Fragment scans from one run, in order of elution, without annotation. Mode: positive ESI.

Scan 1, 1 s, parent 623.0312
ProductMz;Rel. Int.
351.9573;9
415.9653;10
416.9875;9
456.0000;14
475.9902;16
477.9910;35
540.0052;91
541.0068;8
558.0148;32
559.0204;10
623.0267;100

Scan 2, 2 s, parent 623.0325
ProductMz;Rel. Int.
455.9911;14
475.9861;13
477.9831;20
498.9943;8
540.0057;54
541.0129;7
558.0154;10
623.0318;100

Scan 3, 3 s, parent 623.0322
ProductMz;Rel. Int.
105.9817;8
125.9880;12
309.9527;7
351.9644;15
393.9685;6
413.9755;15
415.9730;10
455.9955;10
476.0044;10
477.9903;39
540.0030;60
541.0082;8
558.0196;25
623.0317;100

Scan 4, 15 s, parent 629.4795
ProductMz;Rel. Int.
96.9406;1
98.9377;1
112.9195;2
114.9169;1
115.1125;1
129.1331;1
186.0030;1
224.9206;1
301.9579;1
363.2599;1
365.1986;1
569.4594;1
629.4792;100

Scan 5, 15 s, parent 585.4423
ProductMz;Rel. Int.
96.9401;1
112.9219;1
118.1147;1
120.1046;1
180.0506;1
208.9518;1
525.4202;2
526.4244;1
527.2952;1
567.9070;1
585.4410;100

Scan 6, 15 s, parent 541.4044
ProductMz;Rel. Int.
98.9409;1
129.1319;1
176.1089;1
186.0070;1
214.0669;1
215.1896;1
291.2161;1
365.2056;1
428.3373;1
481.3867;2
482.3915;2
483.3857;1
538.4263;1
538.9316;1
541.4037;100

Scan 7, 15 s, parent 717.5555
ProductMz;Rel. Int.
112.9239;2
358.2776;1
589.3674;1
657.5367;2
717.5546;100

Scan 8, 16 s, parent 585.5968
ProductMz;Rel. Int.
112.9514;1
525.5627;1
585.5958;100

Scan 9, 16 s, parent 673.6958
ProductMz;Rel. Int.
613.6664;1
673.6949;100

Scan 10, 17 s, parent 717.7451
ProductMz;Rel. Int.
112.9512;1
114.9483;1
717.7434;100

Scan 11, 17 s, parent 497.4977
ProductMz;Rel. Int.
114.9506;2
176.1589;1
186.0526;1
216.1312;1
226.1563;1
494.5302;2
495.0332;1
497.4966;100

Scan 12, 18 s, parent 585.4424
ProductMz;Rel. Int.
96.9424;1
112.9201;1
191.1230;1
252.1975;1
525.4268;1
567.9221;1
585.4415;100

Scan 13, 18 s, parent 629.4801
ProductMz;Rel. Int.
112.9214;1
191.1183;1
192.0852;1
207.1005;1
235.1169;1
490.3718;2
491.3773;1
569.4619;1
627.4210;1
629.4791;100

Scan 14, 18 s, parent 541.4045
ProductMz;Rel. Int.
112.9189;1
186.0054;1
235.1184;1
266.2271;1
272.0300;1
481.3879;1
490.3735;3
538.4238;1
538.9374;1
541.4027;100

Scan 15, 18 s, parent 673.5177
ProductMz;Rel. Int.
112.9212;1
114.9189;2
162.0862;1
235.1182;1
490.3810;2
491.3727;1
613.4994;1
618.4384;1
673.5175;100

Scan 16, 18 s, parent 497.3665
ProductMz;Rel. Int.
112.9194;2
114.9165;3
127.1200;2
191.1250;3
207.0686;2
207.1015;3
210.1041;2
437.3439;2
494.3925;3
494.8967;3
497.3656;100

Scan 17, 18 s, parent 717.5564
ProductMz;Rel. Int.
490.3750;7
491.3792;1
566.4180;1
657.5307;1
659.5529;1
685.4467;1
714.4164;1
715.4318;1
717.5557;100

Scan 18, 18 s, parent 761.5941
ProductMz;Rel. Int.
112.9200;4
114.9151;3
145.1319;3
490.3756;15
491.3822;5
761.5948;100

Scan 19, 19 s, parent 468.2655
ProductMz;Rel. Int.
84.0393;5
85.0223;3
98.0567;5
99.0596;3
102.0488;3
110.0552;5
116.0655;4
127.0828;24
128.0668;6
129.1008;3
144.0621;9
145.0663;3
145.0929;33
146.0788;4
162.0471;3
162.0720;13
163.1040;100
164.1063;6
169.0905;4
169.9846;3
176.0625;6
187.1059;6
191.0759;5
205.1155;41
206.1165;3
214.0027;4
254.1496;9
272.1603;3
292.0912;3
324.1785;3
353.2060;3
433.2275;3
435.1048;3

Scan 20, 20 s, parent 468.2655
ProductMz;Rel. Int.
98.0559;9
102.0484;8
110.0561;4
116.0670;7
120.0595;4
127.0829;26
128.0666;10
144.0620;6
145.0928;21
162.0700;6
163.1036;100
164.1090;7
164.9155;6
169.0904;4
187.1065;18
205.1157;30
206.1142;6
254.1477;5
272.1608;6
324.1794;4

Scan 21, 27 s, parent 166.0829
ProductMz;Rel. Int.
77.0342;11
78.0365;11
79.0492;4
91.0483;45
92.0533;6
102.0417;8
103.0491;100
104.0542;20
118.0611;5
120.0767;32
121.0792;7

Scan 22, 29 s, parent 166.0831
ProductMz;Rel. Int.
77.0332;9
79.0465;3
91.0487;34
93.0541;5
102.0421;7
103.0495;100
104.0517;12
118.0590;5
120.0765;26

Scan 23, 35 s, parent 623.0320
ProductMz;Rel. Int.
250.9779;12
393.9729;14
413.9718;13
415.9704;13
475.9904;21
477.9880;34
540.0063;86
558.0139;33
623.0303;100

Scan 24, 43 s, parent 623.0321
ProductMz;Rel. Int.
289.9370;11
331.9537;10
393.9713;28
455.9945;10
475.9931;14
477.9837;29
540.0059;100
558.0198;19
623.0262;95

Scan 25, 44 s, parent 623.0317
ProductMz;Rel. Int.
310.0141;6
311.9455;9
331.9533;11
333.9473;6
375.9555;8
393.9682;20
413.9703;11
455.9916;15
457.9852;6
475.9959;15
477.9915;23
540.0062;100
558.0016;12
602.0215;7
623.0308;74

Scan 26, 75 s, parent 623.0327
ProductMz;Rel. Int.
125.9822;5
155.1166;6
167.9549;5
168.0011;6
169.0479;5
245.9330;4
248.9768;5
267.9406;5
288.9322;6
290.9449;4
331.9500;8
332.9421;5
349.9633;9
352.9434;16
353.9645;5
371.9647;4
391.9736;6
393.9709;18
395.9646;4
403.7857;4
413.9770;10
414.9616;5
415.9719;18
438.0407;4
455.9856;32
456.9843;5
475.9876;13
477.0034;7
477.9918;48
479.0002;5
540.0060;75
541.0097;8
542.0057;8
558.0228;18
602.0213;8
623.0325;100

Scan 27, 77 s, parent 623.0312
ProductMz;Rel. Int.
99.9912;4
112.0462;4
133.0573;5
163.1030;4
170.9636;5
226.9724;4
246.9208;4
282.9423;4
288.9286;4
289.9446;13
291.9348;6
331.9575;15
333.0788;4
349.9708;8
351.9615;10
352.0104;4
352.9487;4
354.9431;6
373.9697;6
391.9753;5
393.9712;20
413.9716;7
415.9655;13
416.9589;5
440.8130;4
440.9228;4
455.9855;21
475.9899;27
477.9851;29
478.9903;5
479.0635;4
540.0045;73
541.0413;6
558.0120;25
559.0214;7
623.0338;100

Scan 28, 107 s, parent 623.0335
ProductMz;Rel. Int.
116.0652;6
121.0098;6
187.9724;7
204.9719;7
206.9657;10
246.9270;5
250.9147;8
265.9454;5
269.9372;6
269.9972;5
289.9506;8
308.9746;7
329.9433;6
331.9488;10
342.1259;5
351.9606;23
353.9528;6
354.9385;5
393.9759;10
396.9190;6
413.9778;19
414.9695;9
415.9740;13
444.1238;8
455.9876;39
457.9769;9
474.8365;6
475.9951;31
477.9883;58
478.0432;7
520.0165;8
540.0072;91
541.0049;24
542.0051;10
558.0154;25
623.0342;100

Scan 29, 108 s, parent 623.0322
ProductMz;Rel. Int.
125.9851;6
167.9352;9
184.9657;5
207.9602;5
212.9111;5
229.9676;7
243.9364;5
248.9140;5
254.9274;5
269.9459;6
289.9465;8
309.9486;5
325.1270;5
331.9548;5
333.9583;6
353.9536;9
375.9613;6
393.9322;5
393.9677;31
395.9740;12
413.9779;8
415.9666;22
420.7915;5
436.2420;6
455.9128;5
455.9868;20
475.9904;28
476.9978;10
477.9882;31
478.8368;5
478.9692;9
540.0029;87
541.0017;11
541.9970;5
558.0177;17
623.0328;100

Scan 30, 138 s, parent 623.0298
ProductMz;Rel. Int.
131.0037;7
145.9969;6
245.9345;6
248.9760;8
269.9324;7
270.9900;9
286.9538;6
287.9434;11
288.0244;8
292.0361;9
292.9146;6
310.9361;6
310.9921;9
331.9520;8
349.9492;6
351.9592;15
352.9715;6
391.9788;8
393.9656;23
395.9607;10
404.1011;6
413.9679;10
415.9721;6
455.9897;9
457.9929;8
475.9901;26
477.9868;22
478.9930;14
494.0211;11
522.4918;7
540.0071;82
541.0231;7
558.0068;26
602.7462;7
621.4944;7
623.0311;100

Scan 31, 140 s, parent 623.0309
ProductMz;Rel. Int.
125.9903;9
167.0304;7
186.9599;6
209.9481;5
227.9827;6
250.9743;12
274.9376;9
290.0025;8
292.9311;7
295.9219;6
311.9451;5
329.9608;9
331.9529;11
333.0257;5
349.9719;13
353.9616;12
354.9507;6
392.1108;6
393.9656;26
413.9776;17
414.9657;7
415.9744;7
455.9730;6
456.0158;10
456.1123;6
457.9816;9
475.9942;32
476.0867;7
477.0024;5
477.9970;31
540.0063;100
540.1407;5
541.0032;18
558.0156;28
559.0140;5
623.0319;100

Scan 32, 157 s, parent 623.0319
ProductMz;Rel. Int.
125.9856;10
129.1032;15
136.0812;14
162.0954;9
166.9474;9
185.9451;8
186.1275;7
217.0784;8
244.1302;7
248.9757;7
254.1205;7
289.1265;7
309.9557;7
324.1703;7
325.1893;8
331.9569;13
332.9290;8
351.9742;9
352.9443;10
391.9746;7
393.9646;24
394.2303;8
400.7018;7
413.9766;16
455.9799;10
456.9944;12
475.9947;17
477.9861;34
498.5867;11
523.7988;9
540.0096;67
541.0193;8
549.7464;10
558.0097;52
616.5808;7
623.0348;100

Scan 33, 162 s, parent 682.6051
ProductMz;Rel. Int.
70.0602;8
127.0815;15
147.0748;10
148.0587;9
155.0800;39
156.0775;9
157.0931;100
185.0921;36
226.1156;11
244.1327;31
252.1387;18
283.1736;24
334.1017;9
360.6991;8
361.2109;11
372.2337;9
380.2016;9
380.2293;9
409.2418;10
429.2064;10
467.2443;8
522.2766;9
550.3378;9
551.2629;8
565.2634;9
577.7238;8
590.3641;9
623.3684;8
629.6510;9
630.3397;9
660.8434;10
679.1130;11
679.3788;19
680.6909;24
681.0312;19
682.6052;39

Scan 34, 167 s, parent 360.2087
ProductMz;Rel. Int.
86.0950;8
93.0391;9
105.0266;8
110.0658;100
116.0696;21
120.0787;10
121.0374;10
122.0673;8
129.0639;7
136.0697;9
137.0708;11
139.0817;7
140.0828;8
156.0965;14
182.0861;8
183.1133;20
188.0773;9
192.1095;7
194.0860;10
197.1246;11
210.1380;8
213.0700;12
215.1330;14
235.1129;13
247.1379;7
249.0959;8
251.1085;7
258.1352;11
262.1142;9
289.1714;8
293.1485;7
300.0089;8
300.1485;7
321.6631;8
342.1733;9
357.1868;8

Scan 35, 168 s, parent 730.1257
ProductMz;Rel. Int.
115.0841;7
127.0827;29
147.0711;12
148.0720;7
155.0775;36
156.0760;7
193.1105;6
244.1271;100
244.2525;6
245.1303;9
246.1408;8
252.1358;17
331.1605;24
349.1846;17
354.8491;6
401.9528;6
425.9019;6
428.7392;6
449.7256;6
472.7526;7
477.2365;6
494.1320;8
498.2175;6
515.6536;8
516.2501;7
536.5800;6
541.2444;8
569.6335;7
600.0006;8
614.7770;6
627.5396;8
643.9289;8
687.1194;8
689.3444;10
707.5507;6
726.1204;9

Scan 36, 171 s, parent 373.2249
ProductMz;Rel. Int.
84.0754;32
86.0914;36
94.0609;9
120.0725;12
129.0978;100
130.0677;10
132.0954;13
135.0752;9
141.0980;15
143.1133;12
148.0582;8
155.0805;9
156.0985;11
156.1644;9
167.0424;9
167.1167;21
173.1186;10
183.1113;15
197.1241;16
199.1796;9
201.1210;65
202.1182;9
215.1353;29
216.1442;14
222.1261;19
229.1544;16
240.1321;43
243.1243;13
243.1741;17
252.1769;14
253.1673;10
258.1498;8
259.0597;9
260.1975;46
288.1955;9
334.1690;9

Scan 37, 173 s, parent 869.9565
ProductMz;Rel. Int.
198.1207;29
226.1092;24
244.1255;22
252.1305;17
267.1292;15
331.1654;29
334.1491;13
481.2298;15
499.2253;20
518.2858;14
580.2636;16
603.2327;18
605.1369;14
620.3799;13
643.0502;30
660.0605;13
661.2475;13
683.9273;20
686.6522;12
694.3171;14
700.3171;14
739.9018;13
742.0551;20
748.3917;16
750.3678;14
775.6260;20
793.7606;21
817.4330;14
817.7487;17
822.2742;12
831.2783;15
835.0895;16
866.3714;19
867.4182;13
868.3878;22
869.9651;100

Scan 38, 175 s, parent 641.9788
ProductMz;Rel. Int.
136.0560;6
167.1186;6
199.1788;7
203.0997;100
204.1019;12
226.1167;6
229.1199;7
231.1144;8
242.1127;7
245.0760;5
354.1467;6
367.1971;6
378.4442;6
416.2391;6
423.1954;6
445.2534;6
458.8774;6
459.8906;8
463.2166;8
476.2487;6
509.0147;6
515.6155;5
519.9128;5
527.7377;7
531.5835;8
546.2556;6
549.7526;5
551.6115;6
554.2742;5
568.2916;8
619.3181;8
638.8463;6
639.3463;5
640.3876;6

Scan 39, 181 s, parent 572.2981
ProductMz;Rel. Int.
129.0964;7
185.0947;6
187.0664;10
187.1423;9
217.1213;7
226.1188;7
229.1546;15
231.0934;11
245.0744;9
247.1312;7
250.1188;7
291.1421;54
292.1484;9
299.1612;8
337.1511;7
343.1656;11
345.2153;6
416.1901;7
442.2256;15
443.2286;10
448.2089;6
449.4671;8
464.7158;13
465.2166;7
490.2853;8
498.2491;8
498.7465;7
501.8841;6
507.2809;12
516.9658;7
525.2623;7
544.2884;10
552.8292;7
561.2988;7
569.3121;100
570.3192;40

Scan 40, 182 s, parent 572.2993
ProductMz;Rel. Int.
129.0996;12
161.0841;7
183.1489;11
187.1027;7
203.1046;19
217.1326;8
229.1171;8
229.1535;23
240.1598;6
243.1670;7
272.1340;8
279.0864;12
291.1418;100
292.1456;18
293.1450;11
342.1873;7
416.6975;7
442.2574;6
443.2274;7
446.2155;12
463.5490;8
464.7239;18
465.1937;7
476.4700;7
501.2310;10
507.2673;21
516.2461;7
525.6458;7
537.2329;8
543.2783;15
566.6124;6
569.3073;96
569.6793;7
569.8173;9
570.3168;61
572.2918;11

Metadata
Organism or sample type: Homo sapiens
Instrument: maXis
Preparation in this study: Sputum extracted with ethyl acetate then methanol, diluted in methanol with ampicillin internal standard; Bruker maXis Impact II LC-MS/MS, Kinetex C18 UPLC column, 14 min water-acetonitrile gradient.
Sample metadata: method: Bruker maXis Impact II, C18 reversed-phase LC-MS/MS; material: sputum; extract: ethyl acetate and methanol; clinical group: cystic fibrosis
Data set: Longitudinal CF Sputum Samples
